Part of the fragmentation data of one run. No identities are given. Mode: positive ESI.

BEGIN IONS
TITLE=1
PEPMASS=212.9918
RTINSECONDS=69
106.9993 72
116.0043 312
125.0133 120
135.0527 227
137.0007 600
146.0064 999
147.0018 133
176.0055 68
193.0959 77
211.0866 71
END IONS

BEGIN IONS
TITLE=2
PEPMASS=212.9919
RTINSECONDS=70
101.0017 96
106.9995 303
116.0046 170
135.0521 192
137.0008 761
138.0001 140
146.0069 999
176.0068 289
182.1165 75
187.9589 74
END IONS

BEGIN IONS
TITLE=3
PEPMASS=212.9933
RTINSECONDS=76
97.9933 220
106.9951 93
116.0052 247
125.9854 178
135.0530 293
137.0004 560
146.0059 999
147.0038 150
162.9731 127
176.0077 254
END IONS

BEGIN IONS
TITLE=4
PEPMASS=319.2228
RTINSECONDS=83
106.9995 90
162.9720 999
163.0113 73
163.9742 100
164.9700 160
180.9837 508
182.9786 71
240.9858 484
241.9842 73
317.0929 73
END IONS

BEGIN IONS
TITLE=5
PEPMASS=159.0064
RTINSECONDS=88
97.9945 414
98.9915 187
106.9984 524
108.9935 124
116.0045 999
116.9755 135
117.0047 139
118.0005 164
137.0019 209
146.0086 351
END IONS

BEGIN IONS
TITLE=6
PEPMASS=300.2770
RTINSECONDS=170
162.9807 102
171.1272 177
207.0635 130
208.1763 100
209.0473 92
209.1534 161
247.0789 112
263.7283 89
281.1055 93
300.2762 999
END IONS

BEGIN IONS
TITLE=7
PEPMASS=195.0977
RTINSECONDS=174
122.0503 82
145.0603 132
149.0596 82
156.9610 114
158.1537 88
159.0306 87
162.0501 88
179.1051 168
184.0608 93
195.0986 999
END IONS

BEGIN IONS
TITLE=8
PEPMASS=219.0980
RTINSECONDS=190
120.0879 66
134.9529 93
161.0939 83
162.9729 98
177.1327 112
189.0817 91
197.9718 85
199.0851 74
212.9994 74
219.0991 999
END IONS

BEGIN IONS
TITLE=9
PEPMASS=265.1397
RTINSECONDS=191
95.0518 29
183.0651 33
189.0900 48
193.1181 39
204.1098 31
207.1437 29
219.1044 36
229.0375 31
263.1248 136
265.1413 999
END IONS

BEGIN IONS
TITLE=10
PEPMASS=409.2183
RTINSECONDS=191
109.1035 87
145.0579 88
199.0751 82
210.0932 90
227.1048 91
365.1996 95
386.6561 91
393.2315 90
407.1952 142
409.2194 999
END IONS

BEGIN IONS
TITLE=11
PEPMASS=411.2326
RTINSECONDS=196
223.0943 187
233.1125 403
234.1151 125
276.1332 103
321.1607 90
339.1828 88
365.1943 141
391.2064 134
409.2186 864
411.2335 999
END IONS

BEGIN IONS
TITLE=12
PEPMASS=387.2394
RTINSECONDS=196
105.0707 125
141.0891 117
148.1114 999
149.1079 141
193.1261 119
204.1090 143
207.1388 141
221.0487 130
272.9116 132
387.2435 579
END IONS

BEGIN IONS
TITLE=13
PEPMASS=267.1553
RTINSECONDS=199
146.0038 72
146.0639 65
167.0714 66
197.0740 70
207.1120 70
218.9988 70
240.1143 66
253.1284 65
265.1423 238
267.1555 999
END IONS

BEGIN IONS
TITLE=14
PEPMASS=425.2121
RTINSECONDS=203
189.0874 83
207.0320 105
265.1052 103
345.1662 81
347.1790 87
379.1791 138
409.2175 95
422.2531 89
423.1995 176
425.2152 999
END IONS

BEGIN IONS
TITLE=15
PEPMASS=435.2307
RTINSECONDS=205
277.0999 109
291.1233 104
311.1270 98
323.1528 95
329.1375 125
344.8437 94
347.1353 114
359.1391 109
433.2177 558
435.2322 999
END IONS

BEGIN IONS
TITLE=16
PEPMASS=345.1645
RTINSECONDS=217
109.1055 88
145.0985 87
219.1005 110
241.1023 87
247.1325 128
261.1454 93
295.9441 88
343.1476 150
343.2104 123
345.1677 999
END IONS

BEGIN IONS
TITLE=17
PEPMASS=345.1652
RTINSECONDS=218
174.1055 86
205.0862 88
219.0975 132
231.1342 103
233.1127 103
247.1363 103
313.0403 82
343.1520 127
343.2297 102
345.1675 999
END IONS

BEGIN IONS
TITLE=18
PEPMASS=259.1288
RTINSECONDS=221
163.0569 76
177.0498 78
179.9623 100
189.1629 179
199.9278 81
207.8634 78
231.0541 74
236.9456 113
257.1006 105
259.1292 999
END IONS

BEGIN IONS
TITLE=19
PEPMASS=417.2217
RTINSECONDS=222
126.0962 119
176.1428 238
243.1002 115
341.0007 126
371.1880 206
373.2015 192
414.1946 130
415.2090 651
415.2739 153
417.2254 999
END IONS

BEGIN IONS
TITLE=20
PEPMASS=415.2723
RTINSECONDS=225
176.1425 999
177.1432 112
201.1265 96
249.1008 74
282.1960 74
320.9033 133
371.1794 195
399.2109 82
413.1936 603
415.2741 882
END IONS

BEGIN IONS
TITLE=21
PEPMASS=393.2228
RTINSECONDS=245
148.0431 144
161.0577 130
204.1522 142
289.1427 282
305.1327 182
305.1671 156
347.1822 205
349.1896 128
391.2045 316
393.2242 999
END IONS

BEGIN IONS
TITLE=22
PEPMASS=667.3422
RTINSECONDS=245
136.0498 84
203.1412 61
205.0777 63
250.9324 66
345.1670 999
346.1694 173
347.1739 123
358.1865 74
363.0182 63
437.1953 86
END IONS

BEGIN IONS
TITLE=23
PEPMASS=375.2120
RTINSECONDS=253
143.0723 77
197.0764 79
206.1075 89
208.0944 79
209.1216 77
295.1668 103
297.1798 92
372.2679 86
373.1940 255
375.2113 999
END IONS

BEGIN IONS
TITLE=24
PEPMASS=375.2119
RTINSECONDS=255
134.9862 71
173.0172 73
220.9381 73
263.1245 76
342.2028 81
356.2016 71
359.2179 155
373.1604 92
373.1970 228
375.2137 999
END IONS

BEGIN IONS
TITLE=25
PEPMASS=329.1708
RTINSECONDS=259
135.0211 113
199.9851 126
205.0950 109
228.8689 126
266.8841 130
267.1819 111
283.0897 113
286.2261 132
327.1889 236
329.1713 999
END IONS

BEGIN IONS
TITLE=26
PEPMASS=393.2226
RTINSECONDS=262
133.0624 122
205.0858 260
249.1434 127
305.1746 225
345.1563 135
347.1815 210
375.2162 132
391.2055 288
391.2469 169
393.2240 999
END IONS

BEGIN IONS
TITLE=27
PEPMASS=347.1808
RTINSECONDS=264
107.0880 76
139.0401 73
205.0835 73
251.1817 78
298.9479 81
303.0328 88
311.1032 94
345.1673 234
345.1978 186
347.1802 999
END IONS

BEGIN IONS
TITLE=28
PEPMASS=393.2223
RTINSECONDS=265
175.0714 156
205.0840 171
223.1294 430
247.1328 127
291.1571 144
305.1386 134
305.1715 126
375.2158 123
391.2073 159
393.2244 999
END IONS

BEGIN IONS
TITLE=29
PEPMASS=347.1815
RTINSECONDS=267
164.0955 38
181.1051 41
193.1597 40
204.1098 40
283.2001 53
327.1733 41
331.3846 41
345.1678 157
345.1995 53
347.1830 999
END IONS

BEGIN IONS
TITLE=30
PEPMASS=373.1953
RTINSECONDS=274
123.0418 61
147.0374 51
216.0518 56
247.1258 67
295.1744 51
305.2090 52
306.9013 57
345.3326 56
371.1802 76
373.1978 999
END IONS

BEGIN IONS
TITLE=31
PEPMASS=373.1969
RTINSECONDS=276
137.0196 39
167.0019 39
190.1644 35
198.9593 36
286.9064 37
288.1112 40
321.8809 37
371.1830 46
371.2655 37
373.1978 999
END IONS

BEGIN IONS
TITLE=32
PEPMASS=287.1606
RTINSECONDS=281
138.0582 88
153.1278 85
203.0105 106
203.1836 94
218.9427 85
261.9144 85
277.0404 90
284.2893 88
285.1725 92
287.1591 999
END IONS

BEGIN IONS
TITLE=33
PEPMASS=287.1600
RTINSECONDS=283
124.1216 104
135.0235 123
218.1076 88
220.9307 121
231.2025 104
233.2406 97
240.9182 93
246.0977 105
284.2957 97
287.1622 999
END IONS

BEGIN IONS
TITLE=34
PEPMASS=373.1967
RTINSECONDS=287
151.1298 104
195.1009 99
206.9834 79
221.1130 84
294.1665 82
320.7858 77
327.2417 88
329.1708 90
371.1817 440
373.1991 999
END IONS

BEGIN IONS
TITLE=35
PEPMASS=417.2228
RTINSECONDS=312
135.0512 103
149.0311 76
235.0965 87
331.1511 93
348.1457 77
373.2066 105
374.8772 76
383.1498 77
396.9782 83
417.2209 999
END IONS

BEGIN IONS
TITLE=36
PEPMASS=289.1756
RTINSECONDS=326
153.0367 52
196.0971 56
196.1445 65
220.9328 63
258.9947 53
267.1131 55
278.0518 54
287.1571 119
287.3170 59
289.1764 999
END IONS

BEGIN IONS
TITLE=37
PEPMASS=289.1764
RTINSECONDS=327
163.1535 22
191.0824 22
211.9146 24
220.9285 31
240.9170 27
242.9231 24
287.1258 23
287.1598 47
287.3164 46
289.1779 999
END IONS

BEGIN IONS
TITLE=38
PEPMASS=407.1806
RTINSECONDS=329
129.0549 101
193.1684 103
202.0738 105
228.0511 105
243.0601 103
284.3542 93
342.0972 93
386.1836 109
405.2638 180
407.1838 999
END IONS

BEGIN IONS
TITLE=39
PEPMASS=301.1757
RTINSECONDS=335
55.0201 37
193.1151 32
197.9746 29
212.9232 32
232.9302 29
258.2765 37
259.2318 29
283.1629 31
299.1588 114
301.1773 999
END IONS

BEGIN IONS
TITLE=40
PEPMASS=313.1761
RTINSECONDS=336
106.9499 19
108.9122 19
108.9724 18
109.1013 19
131.0928 22
228.9258 18
235.0859 19
235.1317 20
277.1631 18
313.1770 999
END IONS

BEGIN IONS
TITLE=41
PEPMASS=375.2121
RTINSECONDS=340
200.1113 68
220.9468 99
314.9266 65
334.9294 90
341.2017 71
350.3989 73
356.3966 82
360.1961 70
373.1973 85
375.2140 999
END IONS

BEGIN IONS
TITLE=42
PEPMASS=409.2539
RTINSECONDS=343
279.1528 82
279.2077 60
280.1597 112
301.9279 60
345.9349 60
388.3204 86
388.8873 67
407.1807 136
407.2810 76
409.2548 999
END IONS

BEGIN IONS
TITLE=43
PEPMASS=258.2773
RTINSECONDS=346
149.0667 163
158.0633 92
161.1258 91
171.0853 94
187.0918 89
203.1525 91
223.1134 103
252.9541 89
256.2634 101
258.2786 999
END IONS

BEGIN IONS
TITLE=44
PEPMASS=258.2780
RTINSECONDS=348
127.1486 79
178.9950 90
189.1644 82
219.1006 64
233.0882 68
237.1195 68
248.9184 73
256.2628 119
256.2996 96
258.2793 999
END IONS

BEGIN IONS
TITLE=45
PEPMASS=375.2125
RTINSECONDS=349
95.0572 77
238.9771 68
261.1076 82
263.1234 75
287.1248 289
342.9022 75
357.1998 85
359.2180 158
373.1954 108
375.2126 999
END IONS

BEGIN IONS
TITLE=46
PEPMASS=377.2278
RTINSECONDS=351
163.0922 80
233.0881 75
263.1398 67
287.1223 81
297.1830 66
298.1906 71
333.9576 69
359.2166 107
375.2140 710
377.2288 999
END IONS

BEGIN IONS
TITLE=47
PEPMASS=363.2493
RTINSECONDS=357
161.0503 31
183.1115 42
188.9205 37
300.2019 31
317.2062 35
319.2240 52
339.1432 46
361.1665 31
361.2359 127
363.2504 999
END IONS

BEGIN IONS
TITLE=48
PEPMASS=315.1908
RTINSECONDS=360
107.9651 78
131.0314 78
169.0997 83
184.0364 85
209.0415 93
229.1549 121
283.1934 80
295.9339 75
313.1763 746
315.1937 999
END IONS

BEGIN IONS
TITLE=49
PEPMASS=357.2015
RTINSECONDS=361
220.9331 98
245.1109 68
279.1832 49
288.9221 57
312.2135 48
346.1356 50
355.1849 61
355.2335 96
355.2796 125
357.2033 999
END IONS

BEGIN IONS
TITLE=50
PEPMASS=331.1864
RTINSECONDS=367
164.0811 289
173.0916 84
193.0851 147
196.0793 71
205.0816 999
206.0892 163
225.1711 68
329.1665 91
329.2106 113
331.1893 319
END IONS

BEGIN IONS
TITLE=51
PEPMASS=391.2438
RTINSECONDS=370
166.0593 46
181.0821 65
304.1492 42
305.1711 86
306.1750 47
358.9266 40
388.2549 59
389.2259 43
389.2668 55
391.2453 999
END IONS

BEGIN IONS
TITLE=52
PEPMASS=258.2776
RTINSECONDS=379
165.1625 68
178.9868 53
194.9141 69
207.1737 47
214.9409 52
240.0398 54
240.1046 56
247.0282 47
256.2993 248
258.2780 999
END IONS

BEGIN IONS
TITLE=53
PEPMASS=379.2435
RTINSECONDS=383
191.1025 244
194.1266 111
263.1664 104
275.1954 91
291.1548 143
301.1417 146
361.2324 169
362.2418 147
377.2278 397
379.2439 999
END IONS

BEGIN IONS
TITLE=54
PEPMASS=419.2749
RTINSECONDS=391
193.0886 65
233.1095 44
261.1066 57
262.1593 45
275.1244 56
276.1401 46
287.1557 48
372.9137 52
417.2603 49
419.2760 999
END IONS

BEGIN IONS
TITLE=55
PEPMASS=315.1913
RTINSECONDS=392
91.0562 110
113.0975 78
123.1210 88
171.1059 72
203.1097 86
224.9110 78
243.9162 81
252.1283 88
313.1790 94
315.1933 999
END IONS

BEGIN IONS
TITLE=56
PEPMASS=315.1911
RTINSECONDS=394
136.1194 50
174.0660 50
175.9486 50
212.9355 56
213.0953 54
230.9268 50
251.1373 52
292.9216 52
313.1790 58
315.1939 999
END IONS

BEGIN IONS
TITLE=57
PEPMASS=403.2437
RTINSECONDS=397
100.0859 59
219.1029 52
235.1436 59
241.1606 54
243.0031 55
292.2062 65
315.1555 73
363.2034 56
401.2272 361
403.2425 999
END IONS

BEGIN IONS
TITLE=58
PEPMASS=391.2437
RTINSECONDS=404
223.1329 183
233.1113 155
264.1681 147
265.1439 158
305.1706 197
306.1789 156
345.1994 118
389.1555 130
389.2633 321
391.2447 999
END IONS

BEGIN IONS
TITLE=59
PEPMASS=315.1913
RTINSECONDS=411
100.9998 82
149.0980 67
211.1468 81
213.0454 70
236.0936 79
247.1783 85
276.9439 69
313.1761 363
313.2086 163
315.1919 999
END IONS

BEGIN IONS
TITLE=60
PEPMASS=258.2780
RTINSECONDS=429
113.0936 79
177.1574 57
189.1669 58
215.9524 62
223.1425 61
228.0627 58
235.9385 58
253.1730 57
256.2606 107
258.2787 999
END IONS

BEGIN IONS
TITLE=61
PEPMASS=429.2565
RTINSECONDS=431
109.1016 89
226.9524 226
249.1127 107
288.9212 105
311.2914 112
367.7959 143
369.2326 133
370.2484 101
427.2484 167
429.2608 999
END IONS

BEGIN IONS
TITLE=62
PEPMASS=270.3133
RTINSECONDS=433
155.1067 44
158.9626 40
198.0022 60
200.9650 52
222.1493 55
232.0406 45
241.0889 44
250.0465 49
253.9390 40
270.3129 999
END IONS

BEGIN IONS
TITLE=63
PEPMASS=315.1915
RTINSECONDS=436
156.8896 86
189.1284 81
195.9831 79
200.0525 98
249.1103 79
271.0770 83
272.1497 76
294.1937 83
313.1957 127
315.1932 999
END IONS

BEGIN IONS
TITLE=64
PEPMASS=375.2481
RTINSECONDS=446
181.0860 55
281.1634 59
285.1431 91
312.1987 54
331.1736 61
355.3828 55
369.8335 78
373.1172 54
373.1979 62
375.2494 999
END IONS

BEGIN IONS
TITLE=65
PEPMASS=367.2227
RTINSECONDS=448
148.9528 31
246.0946 31
271.1790 28
275.1461 31
287.3116 50
296.1877 33
320.7041 28
339.2973 28
349.1753 32
367.2246 999
END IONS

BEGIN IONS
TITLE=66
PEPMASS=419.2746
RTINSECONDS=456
123.1187 110
177.0430 106
177.0615 89
199.0455 76
327.2408 83
331.1445 91
343.2220 231
350.8907 99
360.2016 86
419.2758 999
END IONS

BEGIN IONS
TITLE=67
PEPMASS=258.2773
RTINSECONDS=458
119.0843 167
147.1173 133
161.1308 193
173.1306 227
175.1481 862
189.1630 163
201.1627 222
241.1958 266
256.2649 142
258.2791 999
END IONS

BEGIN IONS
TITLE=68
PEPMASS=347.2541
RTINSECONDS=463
143.0873 75
159.0837 76
159.1193 86
197.0463 75
234.1260 83
299.2027 75
313.0161 76
344.2130 76
345.2337 97
347.2562 999
END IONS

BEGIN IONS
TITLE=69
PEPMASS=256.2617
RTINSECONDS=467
117.0907 44
145.0988 50
149.0428 40
173.1355 40
185.0885 54
191.1789 39
214.9185 50
231.7629 41
241.1986 43
256.2644 999
END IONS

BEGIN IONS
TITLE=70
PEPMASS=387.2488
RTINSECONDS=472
181.0827 68
217.1187 202
218.1254 88
258.1585 333
287.1630 72
299.1616 999
300.1641 211
301.1775 70
369.2385 159
387.2501 577
END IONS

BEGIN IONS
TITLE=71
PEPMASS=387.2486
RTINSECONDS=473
217.1200 155
218.1256 114
258.1579 260
287.1587 83
299.1618 999
300.1653 223
367.8008 91
369.2413 190
385.2313 124
387.2495 495
END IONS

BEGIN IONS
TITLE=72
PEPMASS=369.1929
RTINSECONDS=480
229.1279 80
241.1951 53
261.1198 45
263.1339 127
281.1424 119
307.2306 45
313.1661 59
337.1624 63
367.1407 46
369.1947 999
END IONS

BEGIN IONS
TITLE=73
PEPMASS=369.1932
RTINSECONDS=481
214.0264 66
217.1211 121
247.1427 84
263.1313 208
264.1344 103
274.9315 66
279.1720 66
281.1431 357
295.1458 87
369.1948 999
END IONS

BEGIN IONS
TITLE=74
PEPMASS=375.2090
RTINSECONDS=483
170.8850 70
239.0669 78
307.2238 999
308.2275 181
309.2346 73
341.2353 72
343.3047 75
346.2354 75
352.3133 107
373.1797 73
END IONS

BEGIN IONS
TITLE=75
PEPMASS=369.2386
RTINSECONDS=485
147.0735 83
181.0968 89
211.0258 81
215.1368 98
221.1512 89
266.2064 83
313.1951 100
342.7847 104
350.2651 89
369.2394 999
END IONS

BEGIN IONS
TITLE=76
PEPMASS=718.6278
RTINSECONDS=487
219.1051 87
226.9459 95
295.0685 93
307.2246 293
313.1850 93
370.2395 132
415.2839 206
433.2956 455
434.2933 182
718.6308 999
END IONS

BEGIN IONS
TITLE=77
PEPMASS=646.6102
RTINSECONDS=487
175.1111 80
184.1175 74
226.9531 70
286.3136 67
307.2243 999
308.2269 199
309.1929 66
345.2403 133
363.2494 306
364.2558 88
END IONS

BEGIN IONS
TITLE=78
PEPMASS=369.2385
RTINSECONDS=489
115.0427 40
142.0839 41
199.1469 41
211.1125 42
235.1470 48
268.2171 41
301.1713 61
353.2401 40
367.2132 57
369.2408 999
END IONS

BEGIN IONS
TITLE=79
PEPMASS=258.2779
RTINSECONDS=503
105.0726 68
150.1400 106
178.9840 73
189.0567 79
202.1151 77
209.7580 95
210.9791 77
252.8934 71
256.2595 162
258.2784 999
END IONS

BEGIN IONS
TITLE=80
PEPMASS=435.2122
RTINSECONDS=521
217.0833 999
218.0856 107
241.1186 395
242.1222 67
259.1315 47
288.9243 29
307.2241 38
310.8750 26
401.2564 33
435.2123 250
END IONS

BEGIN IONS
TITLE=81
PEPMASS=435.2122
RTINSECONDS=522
47.9425 33
146.0662 33
217.0820 999
218.0878 121
241.1197 262
242.1229 48
252.8845 38
259.1274 44
410.2887 40
435.2124 281
END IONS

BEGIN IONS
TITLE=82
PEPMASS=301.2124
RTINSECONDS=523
137.1286 52
175.1521 50
184.0497 65
189.1611 52
207.1698 162
219.1351 82
253.2159 78
299.1654 51
299.1983 154
301.2142 999
END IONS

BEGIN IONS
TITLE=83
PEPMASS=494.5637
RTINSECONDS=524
90.9767 60
151.0711 54
165.0914 53
225.1027 64
226.9512 125
252.2491 55
288.9216 154
320.7111 59
424.9026 58
494.5643 999
END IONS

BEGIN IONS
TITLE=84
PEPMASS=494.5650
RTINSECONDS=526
189.0299 68
220.9420 58
226.9473 145
246.0913 64
281.1873 65
288.9195 135
302.2225 69
359.9155 66
440.2179 71
494.5638 999
END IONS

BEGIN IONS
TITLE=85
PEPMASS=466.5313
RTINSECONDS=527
197.0153 73
210.1190 114
242.2905 78
264.1226 86
275.0698 89
337.2689 86
345.1031 93
352.9113 93
444.8569 97
466.5324 999
END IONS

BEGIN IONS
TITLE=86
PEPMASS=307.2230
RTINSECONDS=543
109.1027 44
135.1161 42
147.1155 33
149.1316 36
173.1352 36
209.1681 30
241.1932 53
305.1731 60
305.2482 200
307.2256 999
END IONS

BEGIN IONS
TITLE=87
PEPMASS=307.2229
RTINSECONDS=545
149.1381 47
162.1028 39
162.1383 36
213.1654 37
249.1922 47
259.2035 71
290.9021 40
305.1688 151
305.2462 96
307.2258 999
END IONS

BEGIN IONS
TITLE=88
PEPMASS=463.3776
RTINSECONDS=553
105.0686 390
139.0750 460
211.2573 450
284.2053 559
350.2723 500
361.2773 509
427.3727 430
429.2697 390
445.3599 999
460.3020 589
END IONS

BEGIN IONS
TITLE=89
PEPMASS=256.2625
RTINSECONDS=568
105.0729 76
113.0596 63
133.0968 65
150.1355 63
155.1071 79
178.9904 68
190.1616 61
233.1461 68
240.2681 61
256.2644 999
END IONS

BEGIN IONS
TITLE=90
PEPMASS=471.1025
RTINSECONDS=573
116.0511 48
117.0625 34
172.1145 131
226.9517 51
268.0315 34
286.0326 45
467.5267 70
468.5390 127
469.3615 43
471.1058 999
END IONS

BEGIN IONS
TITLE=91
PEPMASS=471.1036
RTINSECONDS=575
116.0535 265
118.0464 69
172.1145 329
173.1162 58
175.1073 56
187.9312 62
307.0333 60
468.5340 105
469.5479 58
471.1041 999
END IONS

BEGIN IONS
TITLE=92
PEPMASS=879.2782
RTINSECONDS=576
117.0494 90
172.1129 209
226.9513 72
268.0279 90
286.0357 106
471.1051 999
472.1068 345
473.1019 515
474.1008 129
475.0934 268
END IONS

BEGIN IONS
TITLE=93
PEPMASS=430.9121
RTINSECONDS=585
137.1080 108
158.9622 184
200.1030 99
226.9510 999
263.0883 87
294.9500 90
367.8015 125
428.1779 87
428.3064 189
429.3442 87
END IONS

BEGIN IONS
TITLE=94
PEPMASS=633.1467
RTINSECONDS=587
158.9619 175
226.9500 455
362.9253 574
406.9539 123
430.9163 522
498.8948 106
563.7372 123
598.4031 158
631.4318 248
633.1508 999
END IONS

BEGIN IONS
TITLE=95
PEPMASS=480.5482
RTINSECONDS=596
159.0132 78
228.2639 95
242.2812 93
253.2899 93
343.2273 102
344.9921 80
348.1378 102
439.1412 89
441.2957 118
480.5502 999
END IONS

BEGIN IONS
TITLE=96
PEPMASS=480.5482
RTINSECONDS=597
150.9879 82
163.0696 91
180.0834 97
243.2861 85
360.8789 108
375.2625 106
414.2699 82
439.1209 95
440.1575 102
480.5499 999
END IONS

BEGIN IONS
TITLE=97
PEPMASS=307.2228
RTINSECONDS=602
127.1059 51
135.0786 46
159.1159 51
179.1334 43
211.9837 42
247.1284 59
260.9007 59
305.1630 99
305.2456 160
307.2239 999
END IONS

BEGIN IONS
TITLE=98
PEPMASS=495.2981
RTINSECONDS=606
226.9507 62
242.2845 12
294.9390 8
362.9260 12
382.8608 7
390.1859 7
430.9045 9
492.5503 14
493.5507 14
495.2997 999
END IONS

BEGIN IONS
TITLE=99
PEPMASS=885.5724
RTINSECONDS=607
410.4792 71
413.2646 336
415.2656 70
494.5605 256
495.2988 999
495.5707 110
496.3038 436
497.2963 68
536.3260 64
885.5717 75
END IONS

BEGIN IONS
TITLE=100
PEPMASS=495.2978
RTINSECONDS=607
158.9635 11
226.9520 60
242.2832 11
294.9346 10
362.9221 20
430.9116 10
471.7907 8
492.5548 9
493.5548 7
495.2993 999
END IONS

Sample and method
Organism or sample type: Cyanobacteria
Acquired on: maXis
Preparation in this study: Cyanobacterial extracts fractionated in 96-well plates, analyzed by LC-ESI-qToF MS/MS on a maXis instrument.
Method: LC-ESI-qToF MS/MS, maXis
Dataset: Cyanobacteria
